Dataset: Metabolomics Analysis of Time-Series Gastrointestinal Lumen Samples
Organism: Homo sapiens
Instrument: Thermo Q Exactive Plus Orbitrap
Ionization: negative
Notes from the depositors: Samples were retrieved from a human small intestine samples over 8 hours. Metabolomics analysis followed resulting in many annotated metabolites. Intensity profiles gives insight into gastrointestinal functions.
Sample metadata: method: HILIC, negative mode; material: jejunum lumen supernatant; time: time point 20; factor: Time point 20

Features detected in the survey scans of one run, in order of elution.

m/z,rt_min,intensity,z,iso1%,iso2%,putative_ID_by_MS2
61.987,0.15,6.3e5,-,-,-,
61.987,0.31,6.3e5,-,-,-,
115.919,0.36,1.0e6,-,-,-,
61.987,0.41,6.3e5,-,-,-,
61.987,0.50,6.6e5,-,-,-,
61.987,0.66,6.5e5,-,-,-,
91.002,0.66,7.7e5,-,-,-,
115.919,0.68,1.0e6,-,-,-,
115.919,0.80,1.0e6,-,-,-,
61.987,0.81,6.6e5,-,-,-,
98.947,0.86,7.9e5,-,-,-,
91.002,0.86,7.7e5,-,-,-,
115.919,0.94,1.1e6,1,1,-,
100.932,0.97,1.6e6,-,-,-,
203.000,0.98,2.6e6,1,7,4,C7H7O5S-
204.980,0.98,7.6e5,1,6,4,C6H5O6S-
115.919,0.99,9.9e5,1,0,-,
188.985,1.00,1.1e7,1,6,5,C6H5O5S-
115.919,1.01,9.2e5,-,-,-,
115.919,1.02,9.1e5,-,-,-,
104.024,1.04,6.8e5,1,6,-,
230.012,1.05,7.7e5,1,9,5,C8H8NO5S-
61.987,1.05,6.3e5,-,-,-,
352.084,1.08,2.2e6,1,17,4,
187.005,1.10,5.3e6,1,7,5,C7H7O4S-
172.990,1.11,5.1e6,1,7,4,
211.096,1.11,1.1e6,1,13,-,C11H15O4-
313.118,1.11,3.2e6,1,19,2,
100.932,1.11,1.9e6,1,0,-,
329.113,1.12,2.6e6,1,17,2,
126.903,1.13,1.9e6,-,-,-,
68.013,1.13,6.8e5,-,-,-,
265.147,1.13,1.6e6,1,12,4,
157.899,1.15,2.8e6,1,1,4,
178.879,1.15,1.9e6,1,2,42,
199.880,1.15,9.3e5,-,-,-,
115.919,1.17,8.5e5,-,-,-,
115.919,1.20,9.9e5,-,-,-,
339.264,1.22,1.6e6,1,21,3,
242.012,1.25,7.3e5,1,8,4,
115.919,1.27,1.1e6,-,-,-,
100.932,1.28,1.8e6,-,-,-,
339.198,1.29,8.2e5,1,22,4,
126.903,1.32,8.6e7,-,-,-,
271.843,1.32,6.8e6,-,-,-,
299.874,1.32,4.4e6,1,2,-,
254.816,1.32,2.3e6,-,-,-,
226.829,1.32,2.0e6,-,-,-,
276.798,1.32,1.6e6,-,-,-,
316.738,1.33,2.4e6,-,-,-,
327.905,1.33,2.1e6,1,5,-,
380.712,1.33,1.7e6,-,-,-,
318.736,1.33,1.1e6,-,-,-,
173.985,1.34,5.4e6,1,5,4,
254.980,1.36,1.7e6,1,7,4,C6H7O9S-
325.183,1.36,4.3e6,1,20,5,
68.994,1.37,1.6e6,1,3,-,
246.006,1.38,3.4e6,1,8,4,C8H8NO6S-
112.984,1.38,1.5e7,1,2,-,
311.167,1.38,6.2e6,1,18,4,
68.994,1.38,3.6e6,1,1,-,
297.152,1.40,3.4e6,1,17,5,
367.157,1.40,1.3e6,1,21,4,
212.001,1.40,1.2e6,1,8,4,
273.043,1.40,7.3e5,-,-,-,C11H13O6S-
239.996,1.41,5.2e6,1,10,4,
115.919,1.41,7.5e5,-,-,-,
242.175,1.42,1.4e7,1,14,1,C13H24NO3-
100.932,1.42,2.1e6,-,-,-,
275.999,1.42,1.4e6,1,9,8,
215.127,1.42,9.9e5,1,12,-,
278.152,1.42,9.9e5,1,14,33,
115.919,1.45,1.1e6,-,-,-,
228.159,1.47,2.1e6,1,12,-,C12H22NO3-
201.112,1.47,1.2e6,1,10,-,
131.070,1.47,9.0e5,1,7,-,
230.011,1.50,1.1e8,1,8,4,C8H9NO5S [M-H]-
187.096,1.50,1.0e7,1,10,1,Azelaic acid; C9H16O4 [M-H]-
461.031,1.50,3.3e6,1,17,7,C16H17N2O10S2-
150.054,1.50,2.2e6,1,8,-,
309.968,1.50,1.0e6,-,-,-,C8H8NO8S2-
214.143,1.50,2.1e6,1,9,-,C11H20NO3-
506.089,1.50,1.6e6,1,18,7,
242.012,1.51,1.9e6,-,-,-,C9H8NO5S-
173.080,1.51,8.0e5,-,-,-,
260.022,1.52,3.4e6,-,-,-,C9H10NO6S-
200.128,1.52,9.5e5,-,-,-,
186.112,1.53,1.8e7,1,10,-,C9H16NO3-
61.987,1.54,1.2e6,-,-,-,
100.932,1.57,1.2e6,-,-,-,
115.919,1.57,7.9e5,-,-,-,
100.932,1.58,1.5e6,-,-,-,
100.932,1.61,1.9e6,-,-,-,
115.919,1.62,1.1e6,-,-,-,
179.056,1.62,2.7e6,1,7,-,
115.919,1.63,1.1e6,-,-,-,
100.932,1.64,1.9e6,-,-,-,
115.919,1.66,9.1e5,-,-,-,
173.080,1.68,1.0e6,-,-,-,
230.011,1.72,1.6e7,1,8,4,C8H9NO5S [M-H]-
91.002,1.72,8.8e5,-,-,-,
115.919,1.73,7.8e5,-,-,-,
186.112,1.76,8.4e5,1,10,-,
129.018,1.77,7.1e5,1,5,-,
115.919,1.81,8.5e5,-,-,-,
165.018,1.83,6.4e5,-,-,-,C8H5O4-
159.065,1.83,8.0e5,1,7,-,
260.022,1.85,6.8e5,1,10,5,C9H10NO6S-
100.932,1.87,1.6e6,-,-,-,
137.034,1.89,9.1e5,1,6,-,
61.987,1.90,6.7e5,-,-,-,
103.038,1.92,1.8e7,1,4,1,
215.072,1.93,8.9e5,1,9,2,
273.006,1.94,7.3e5,-,-,-,C10H9O7S-
100.932,1.95,1.9e6,-,-,-,
167.835,2.00,6.3e5,-,-,-,
169.832,2.00,8.3e5,-,-,-,
100.932,2.07,1.8e6,-,-,-,
115.919,2.07,1.1e6,-,-,-,
261.136,2.08,7.5e5,1,13,31,
271.165,2.09,1.4e6,1,14,2,
227.996,2.09,1.3e6,-,-,-,C8H6NO5S-
115.919,2.10,1.2e6,-,-,-,
115.919,2.11,9.6e5,-,-,-,
100.932,2.13,1.7e6,-,-,-,
115.919,2.14,1.1e6,-,-,-,
100.932,2.16,1.7e6,-,-,-,
61.987,2.17,1.5e6,-,-,-,
115.919,2.18,9.8e5,-,-,-,
61.987,2.19,8.0e6,-,-,-,
146.964,2.19,1.3e6,-,-,-,
100.932,2.21,1.6e6,-,-,-,
61.987,2.21,9.4e6,-,-,-,
146.964,2.21,2.0e6,-,-,-,
145.049,2.21,1.2e6,-,-,-,C6H9O4-
61.987,2.22,1.1e7,-,-,-,
61.987,2.22,1.2e7,-,-,-,
100.932,2.22,1.6e6,-,-,-,
145.049,2.22,1.3e6,1,6,1,C6H9O4-
61.987,2.23,1.5e7,-,-,-,
146.964,2.24,2.5e6,1,0,-,
61.987,2.24,1.5e7,-,-,-,
115.919,2.25,7.9e5,-,-,-,
61.987,2.26,1.5e7,-,-,-,
91.002,2.26,9.0e5,-,-,-,
61.987,2.26,1.6e7,1,0,-,
100.932,2.28,1.7e6,-,-,-,
243.898,2.30,7.3e5,-,-,-,
225.062,2.31,8.3e6,1,9,1,C8H9N4O4-
100.932,2.34,1.8e6,-,-,-,
61.987,2.35,4.2e6,-,-,-,
115.919,2.35,8.7e5,-,-,-,
61.987,2.36,3.1e6,-,-,-,
100.932,2.36,1.8e6,-,-,-,
115.919,2.38,1.1e6,-,-,-,
115.919,2.41,1.0e6,-,-,-,
100.932,2.44,1.7e6,-,-,-,
115.919,2.47,1.2e6,-,-,-,
100.932,2.48,1.7e6,-,-,-,
115.919,2.49,1.2e6,-,-,-,
111.018,2.53,1.2e6,-,-,-,
115.919,2.53,1.2e6,-,-,-,
100.932,2.53,1.7e6,-,-,-,
100.932,2.58,1.8e6,-,-,-,
111.018,2.59,1.6e6,1,5,-,
115.919,2.62,1.0e6,-,-,-,
115.919,2.63,1.2e6,-,-,-,
100.932,2.64,1.7e6,-,-,-,
115.919,2.66,1.1e6,-,-,-,
100.932,2.66,1.8e6,-,-,-,
115.919,2.68,1.1e6,-,-,-,
115.919,2.71,1.0e6,-,-,-,
115.919,2.73,1.2e6,-,-,-,
100.932,2.74,1.8e6,-,-,-,
100.932,2.78,1.8e6,-,-,-,
287.087,2.78,8.9e5,1,12,-,C11H15N2O7-
100.932,2.83,1.8e6,-,-,-,
115.919,2.83,1.1e6,-,-,-,
91.002,2.84,8.5e5,-,-,-,
277.059,2.89,1.6e6,1,11,32,
115.919,2.89,1.0e6,-,-,-,
91.002,2.90,8.4e5,-,-,-,
112.984,2.91,6.6e5,-,-,-,
144.922,2.91,6.3e5,1,2,-,
131.033,2.92,3.2e6,1,6,1,C5H7O4-
100.932,2.92,2.5e6,-,-,-,
116.927,2.92,9.4e5,-,-,-,
89.023,2.92,6.6e5,-,-,-,
191.072,2.93,1.5e7,1,7,1,
190.075,2.93,3.7e6,1,3,27,
61.987,2.93,1.6e6,-,-,-,
231.930,2.93,1.4e6,-,-,-,
195.012,2.93,6.5e5,1,3,4,
100.932,2.94,2.6e6,-,-,-,
89.023,2.94,8.3e5,-,-,-,
100.932,2.95,2.7e6,-,-,-,
116.927,2.95,1.1e6,-,-,-,
112.984,2.95,8.4e5,1,3,-,
515.303,2.95,8.2e5,1,29,4,
103.038,2.96,7.1e5,1,7,-,
61.987,2.99,1.6e6,-,-,-,
91.002,2.99,7.8e5,-,-,-,
144.922,3.00,6.5e5,-,-,-,
115.919,3.00,1.1e6,-,-,-,
144.922,3.01,6.5e5,-,-,-,
61.987,3.03,1.4e6,-,-,-,
61.987,3.05,8.9e5,-,-,-,
115.919,3.06,1.2e6,-,-,-,
91.002,3.06,8.0e5,-,-,-,
115.919,3.08,1.0e6,-,-,-,
100.932,3.10,2.1e6,-,-,-,
91.002,3.11,8.9e5,-,-,-,
115.919,3.12,1.1e6,-,-,-,
61.987,3.12,6.7e5,-,-,-,
178.049,3.12,4.2e6,1,10,-,C9H8NO3-
115.919,3.15,1.0e6,-,-,-,
100.932,3.16,1.9e6,-,-,-,
100.932,3.20,1.9e6,-,-,-,
115.919,3.22,1.2e6,-,-,-,
100.932,3.26,1.9e6,-,-,-,
91.002,3.28,8.3e5,-,-,-,
115.919,3.30,1.0e6,-,-,-,
115.919,3.32,1.1e6,-,-,-,
227.066,3.32,7.1e5,-,-,-,C9H11N2O5-
263.043,3.34,1.0e6,-,-,-,
273.072,3.34,7.7e5,-,-,-,
100.932,3.34,1.9e6,-,-,-,
196.046,3.37,5.9e6,1,7,1,
115.919,3.37,1.1e6,-,-,-,
165.040,3.37,8.9e5,1,7,-,
100.932,3.38,2.0e6,-,-,-,
115.919,3.40,9.8e5,-,-,-,
100.932,3.42,1.9e6,-,-,-,
115.919,3.44,1.1e6,-,-,-,
100.932,3.47,1.9e6,-,-,-,
115.919,3.47,1.0e6,-,-,-,
115.919,3.49,1.2e6,-,-,-,
115.919,3.54,1.0e6,-,-,-,
100.932,3.54,1.9e6,-,-,-,
100.932,3.58,1.8e6,-,-,-,
115.919,3.58,1.1e6,-,-,-,
100.932,3.60,1.8e6,-,-,-,
100.932,3.64,1.9e6,-,-,-,
115.919,3.65,1.2e6,-,-,-,
100.932,3.66,1.9e6,-,-,-,
91.002,3.68,9.0e5,-,-,-,
115.919,3.70,1.2e6,-,-,-,
100.932,3.72,1.9e6,-,-,-,
115.919,3.73,1.0e6,-,-,-,
115.919,3.74,1.2e6,-,-,-,
100.932,3.78,1.8e6,-,-,-,
115.919,3.80,1.2e6,-,-,-,
91.002,3.81,8.4e5,-,-,-,
447.293,3.82,6.9e5,-,-,-,
100.932,3.83,1.9e6,-,-,-,
446.290,3.84,2.4e6,-,-,-,C26H40NO5-
115.919,3.85,1.2e6,-,-,-,
115.919,3.90,1.3e6,-,-,-,
100.932,3.92,1.9e6,-,-,-,
100.932,3.95,2.0e6,-,-,-,
115.919,3.95,1.3e6,-,-,-,
115.919,3.99,1.1e6,-,-,-,
144.922,3.99,6.3e5,-,-,-,
144.922,4.01,6.3e5,-,-,-,
115.919,4.01,1.3e6,-,-,-,
100.932,4.02,2.0e6,-,-,-,
115.919,4.03,1.1e6,-,-,-,
117.018,4.04,1.6e6,-,-,-,
115.919,4.06,1.2e6,-,-,-,
100.932,4.08,2.0e6,-,-,-,
117.018,4.09,8.0e6,-,-,-,
91.002,4.10,8.5e5,-,-,-,
117.018,4.12,8.9e6,1,5,-,
115.919,4.12,1.0e6,-,-,-,
115.919,4.18,1.0e6,-,-,-,
100.932,4.20,1.7e6,-,-,-,
115.919,4.21,9.3e5,-,-,-,
91.002,4.22,8.3e5,-,-,-,
115.919,4.22,1.1e6,-,-,-,
115.919,4.25,9.5e5,-,-,-,
100.932,4.25,1.6e6,-,-,-,
100.932,4.29,1.6e6,-,-,-,
61.987,4.33,6.8e5,-,-,-,
89.023,4.34,9.3e5,-,-,-,
185.021,4.34,7.8e5,1,6,34,
61.987,4.34,6.9e5,-,-,-,
89.023,4.36,9.3e5,-,-,-,
61.987,4.36,6.8e5,-,-,-,
482.293,4.38,1.4e6,1,31,3,
169.833,4.43,6.8e5,-,-,-,
115.919,4.44,7.2e5,-,-,-,
91.002,4.45,8.9e5,-,-,-,
132.866,4.48,8.9e5,-,-,-,
134.864,4.48,6.4e5,-,-,-,
195.051,4.50,1.8e7,1,8,1,C7H7N4O3-
391.111,4.50,2.2e6,1,15,-,
89.023,4.51,7.3e5,-,-,-,
80.915,4.51,2.1e6,-,-,-,
78.917,4.51,2.0e6,-,-,-,
448.305,4.52,1.2e6,1,32,-,C26H42NO5-
78.917,4.53,7.0e6,-,-,-,
274.978,4.53,1.9e6,1,7,92,
91.002,4.53,9.3e5,-,-,-,
182.823,4.56,1.1e6,-,-,-,
205.900,4.56,8.9e5,1,3,-,
220.766,4.56,6.9e5,-,-,-,
78.917,4.56,1.4e7,-,-,-,
80.915,4.57,1.5e7,-,-,-,
160.841,4.57,1.6e6,-,-,-,
301.682,4.57,8.7e5,-,-,-,
162.839,4.57,8.1e5,-,-,-,
222.764,4.58,1.6e6,-,-,-,
303.680,4.58,1.0e6,-,-,-,
91.002,4.58,9.0e5,-,-,-,
158.843,4.58,8.2e5,-,-,-,
224.762,4.58,1.2e6,-,-,-,
482.293,4.62,1.0e6,1,27,4,
100.932,4.62,9.8e5,-,-,-,
89.023,4.63,1.0e6,-,-,-,
178.814,4.65,6.7e5,-,-,-,
89.023,4.68,1.3e6,-,-,-,
132.866,4.68,6.7e5,-,-,-,
100.932,4.69,8.9e5,-,-,-,
242.052,4.70,9.8e5,1,8,1,C7H8N5O5-
89.023,4.71,1.5e6,-,-,-,
132.866,4.71,8.9e5,-,-,-,
61.987,4.71,6.9e5,-,-,-,
134.864,4.73,8.0e5,-,-,-,
132.866,4.73,9.4e5,-,-,-,
89.023,4.74,1.6e6,-,-,-,
100.932,4.74,8.8e5,-,-,-,
91.002,4.78,9.9e5,-,-,-,
132.866,4.78,8.2e5,-,-,-,
112.076,4.79,7.9e5,-,-,-,
132.866,4.80,7.9e5,-,-,-,
448.279,4.80,2.7e6,1,28,-,
448.268,4.80,1.2e6,1,28,-,
91.002,4.80,9.0e5,-,-,-,
112.076,4.81,1.1e6,-,-,-,
91.002,4.81,1.0e6,-,-,-,
89.023,4.82,7.5e5,-,-,-,
100.932,4.82,6.5e5,-,-,-,
897.619,4.85,1.3e6,1,55,14,
448.305,4.86,1.2e8,1,29,5,C26H42NO5-
112.076,4.86,1.3e6,-,-,-,
511.300,4.86,7.0e5,-,-,-,
112.079,4.86,6.9e5,-,-,-,
132.866,4.88,7.6e5,-,-,-,
100.932,4.88,6.6e5,-,-,-,
132.866,4.91,8.5e5,-,-,-,
89.023,4.92,1.1e6,-,-,-,
132.866,4.93,7.8e5,-,-,-,
448.333,4.95,1.8e6,-,-,-,
91.002,4.95,9.5e5,-,-,-,
89.023,4.96,1.0e6,-,-,-,
89.023,4.98,1.3e6,-,-,-,
132.866,4.98,8.4e5,-,-,-,
89.023,4.99,1.5e6,-,-,-,
89.023,5.00,1.7e6,-,-,-,
100.932,5.01,6.5e5,-,-,-,
132.866,5.01,8.4e5,-,-,-,
132.866,5.03,8.7e5,-,-,-,
91.002,5.03,8.5e5,-,-,-,
89.023,5.06,2.0e6,-,-,-,
100.932,5.06,6.6e5,-,-,-,
91.002,5.06,8.9e5,-,-,-,
89.023,5.08,2.0e6,-,-,-,
132.866,5.09,9.6e5,-,-,-,
100.932,5.09,6.7e5,-,-,-,
243.061,5.10,3.2e6,1,10,1,
279.038,5.10,2.2e6,1,10,32,
289.067,5.10,1.2e6,1,11,2,
112.050,5.12,4.3e6,1,4,-,
115.069,5.14,1.8e6,1,4,-,
254.622,5.14,6.5e5,2,34,-,
506.347,5.14,1.5e6,1,31,6,
91.002,5.14,8.9e5,-,-,-,
89.023,5.15,2.0e6,-,-,-,
89.023,5.19,2.0e6,-,-,-,
132.866,5.20,8.6e5,-,-,-,
91.002,5.20,8.7e5,-,-,-,
91.002,5.22,8.6e5,-,-,-,
496.272,5.22,3.0e6,1,29,3,
201.025,5.22,1.1e6,1,6,1,C5H5N4O5-
158.019,5.22,8.9e5,1,5,-,
115.013,5.23,9.0e5,-,-,-,
89.023,5.26,2.0e6,-,-,-,
91.002,5.30,8.6e5,-,-,-,
512.267,5.31,1.2e7,1,29,4,C26H43NO7S [M-H]-
255.630,5.32,2.0e6,2,28,-,
498.288,5.35,3.0e6,1,29,4,
89.023,5.36,2.9e6,1,3,-,
194.102,5.36,2.9e6,-,-,-,
91.002,5.38,8.4e5,-,-,-,
89.023,5.39,2.9e6,1,4,1,
512.303,5.39,8.8e5,1,30,4,
91.002,5.42,8.5e5,-,-,-,
251.078,5.42,1.0e6,1,10,2,
89.023,5.45,2.0e6,-,-,-,
91.002,5.45,8.2e5,-,-,-,
